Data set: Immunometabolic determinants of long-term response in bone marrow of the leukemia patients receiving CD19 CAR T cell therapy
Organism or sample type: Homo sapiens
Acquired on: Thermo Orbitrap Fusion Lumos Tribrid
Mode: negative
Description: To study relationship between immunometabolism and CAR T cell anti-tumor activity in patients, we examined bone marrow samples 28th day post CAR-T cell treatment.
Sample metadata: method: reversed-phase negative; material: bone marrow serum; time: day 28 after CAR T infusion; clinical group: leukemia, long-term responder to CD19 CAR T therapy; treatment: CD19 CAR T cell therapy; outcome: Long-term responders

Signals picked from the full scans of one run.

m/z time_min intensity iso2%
736.262 10.15 1.0e6 -
339.254 10.15 7.2e5 -
759.242 10.15 4.7e5 -
691.255 10.16 4.8e5 -
303.233 10.16 4.5e5 -
282.981 10.16 3.3e5 -
758.243 10.16 2.8e5 -
443.034 10.16 2.3e5 -
548.999 10.16 2.1e5 -
621.038 10.17 2.7e5 -
651.027 10.17 2.5e5 -
559.002 10.17 2.5e5 -
465.036 10.17 2.4e5 -
436.986 10.17 2.3e5 -
503.034 10.17 2.3e5 -
579.008 10.18 2.6e5 -
375.026 10.18 2.4e5 -
102.934 10.19 6.3e5 -
995.610 10.19 3.6e5 -
197.003 10.19 2.5e5 -
520.266 10.20 8.5e5 -
555.202 10.20 6.4e5 -
552.204 10.20 3.7e5 -
614.347 10.20 3.0e5 -
816.576 10.20 2.4e5 -
328.986 10.20 2.3e5 -
475.040 10.20 2.2e5 -
340.859 10.21 5.7e5 -
104.929 10.21 2.7e5 -
366.983 10.21 2.6e5 -
803.564 10.22 1.2e6 -
341.857 10.22 8.8e5 -
146.923 10.22 8.8e5 -
801.549 10.22 7.9e5 -
740.524 10.22 5.1e5 -
617.025 10.22 2.6e5 -
101.934 10.22 2.6e5 -
675.046 10.22 2.5e5 -
421.030 10.22 2.2e5 -
504.993 10.22 2.0e5 -
148.919 10.23 4.4e5 -
898.492 10.23 3.2e5 -
607.022 10.23 2.8e5 -
409.030 10.23 2.6e5 -
581.044 10.23 2.3e5 -
331.020 10.24 2.3e5 -
385.259 10.25 9.8e5 -
353.057 10.25 7.1e5 -
393.836 10.25 2.9e5 -
573.037 10.25 2.8e5 -
351.254 10.26 3.7e5 -
391.020 10.26 2.9e5 -
505.258 10.27 3.1e5 -
667.255 10.28 6.7e5 -
886.491 10.28 4.7e5 -
664.257 10.28 4.0e5 -
1345.893 10.28 3.4e5 -
625.050 10.28 2.9e5 -
816.185 10.28 2.8e5 -
548.999 10.28 2.3e5 -
279.233 10.29 1.0e6 -
466.294 10.29 5.6e5 -
735.243 10.29 4.9e5 -
666.257 10.29 3.7e5 -
557.005 10.29 2.8e5 -
493.050 10.29 2.8e5 -
551.015 10.29 2.5e5 -
595.041 10.29 2.4e5 -
734.244 10.30 3.8e5 -
643.041 10.30 3.0e5 -
591.028 10.30 2.9e5 -
621.038 10.30 2.8e5 -
257.004 10.30 2.4e5 -
521.044 10.30 2.3e5 -
507.369 10.31 2.6e5 -
192.989 10.31 2.2e5 -
435.312 10.32 4.0e5 -
535.401 10.33 4.6e5 -
437.328 10.33 4.2e5 -
1087.695 10.33 3.2e5 -
557.458 10.33 2.3e5 -
307.019 10.33 2.1e5 -
997.627 10.34 7.8e5 -
581.218 10.34 4.8e5 -
578.220 10.34 4.2e5 -
233.004 10.34 2.2e5 -
546.282 10.35 7.1e5 -
619.021 10.35 3.1e5 -
479.338 10.36 6.0e5 -
554.326 10.36 5.1e5 -
599.015 10.36 2.2e5 -
377.270 10.37 4.2e5 -
389.270 10.38 5.7e5 -
443.034 10.38 2.3e5 -
541.051 10.38 2.0e5 -
505.354 10.39 7.6e5 -
392.838 10.39 5.4e5 -
194.924 10.39 4.4e5 -
571.021 10.39 2.5e5 -
116.996 10.39 2.5e5 -
548.999 10.39 2.4e5 -
372.143 10.39 2.3e5 -
192.929 10.40 1.0e6 -
714.509 10.40 4.1e5 -
148.939 10.40 3.3e5 -
147.921 10.41 1.2e6 -
342.855 10.41 8.4e5 -
636.350 10.41 5.9e5 -
716.294 10.41 3.5e5 -
617.025 10.41 2.6e5 -
192.989 10.41 2.3e5 -
515.034 10.41 2.2e5 -
575.035 10.41 1.9e5 -
639.029 10.42 2.7e5 -
503.034 10.42 2.7e5 -
465.055 10.42 2.4e5 -
537.416 10.43 1.1e6 -
717.293 10.43 4.3e5 -
293.179 10.43 3.8e5 -
573.018 10.43 2.3e5 -
558.334 10.44 4.6e5 -
640.293 10.44 4.5e5 -
448.987 10.44 2.4e5 -
103.931 10.44 2.3e5 -
149.937 10.45 1.0e6 -
391.840 10.45 5.9e5 -
615.009 10.45 2.5e5 -
461.328 10.46 4.7e5 -
591.350 10.47 3.0e5 -
341.270 10.48 6.9e5 -
625.050 10.48 2.7e5 -
285.016 10.48 1.9e5 -
369.301 10.49 4.9e5 -
514.996 10.49 2.2e5 -
898.491 10.51 2.3e5 -
507.224 10.52 3.3e5 -
103.931 10.52 2.4e5 -
212.998 10.52 2.2e5 -
159.066 10.52 2.2e5 -
277.010 10.52 2.0e5 -
425.328 10.53 3.5e5 -
299.946 10.54 5.3e5 -
353.270 10.54 3.8e5 -
975.491 10.54 3.8e5 -
343.853 10.54 3.6e5 -
577.484 10.54 2.9e5 -
525.037 10.54 2.6e5 -
515.034 10.54 2.1e5 -
261.914 10.55 4.8e5 -
458.990 10.55 2.6e5 -
675.047 10.55 2.1e5 -
300.939 10.56 5.5e5 -
489.359 10.56 4.9e5 -
464.347 10.56 3.8e5 -
573.019 10.56 2.8e5 -
388.986 10.56 2.6e5 -
583.002 10.56 2.2e5 -
621.038 10.56 2.2e5 -
375.026 10.56 2.1e5 -
475.040 10.56 2.1e5 -
104.929 10.57 3.1e5 -
193.927 10.59 1.2e6 -
552.331 10.59 6.1e5 -
519.369 10.59 4.3e5 -
325.184 10.59 3.7e5 -
599.035 10.59 3.1e5 -
393.836 10.59 3.1e5 -
433.030 10.59 2.8e5 -
462.300 10.60 7.4e5 -
449.328 10.60 4.1e5 -
435.312 10.60 2.9e5 -
330.982 10.60 2.4e5 -
571.041 10.61 3.0e5 -
425.328 10.62 3.0e5 -
607.022 10.62 2.8e5 -
525.056 10.63 2.8e5 -
895.551 10.63 2.6e5 -
233.004 10.64 2.1e5 -
417.302 10.65 1.2e6 -
614.347 10.65 7.8e5 -
533.385 10.65 3.3e5 -
383.317 10.65 3.2e5 -
285.016 10.65 2.1e5 -
571.022 10.68 3.7e5 -
465.037 10.68 2.4e5 -
547.002 10.68 2.3e5 -
178.296 10.69 7.0e5 -
395.033 10.69 2.7e5 -
538.997 10.69 2.6e5 -
273.134 10.69 2.6e5 -
437.328 10.69 1.1e6 -
541.051 10.69 3.1e5 -
448.986 10.69 2.7e5 -
231.087 10.69 2.7e5 -
587.036 10.70 3.3e5 -
525.056 10.70 3.2e5 -
597.056 10.70 3.1e5 -
631.042 10.70 2.8e5 -
173.003 10.70 2.8e5 -
647.016 10.70 2.8e5 -
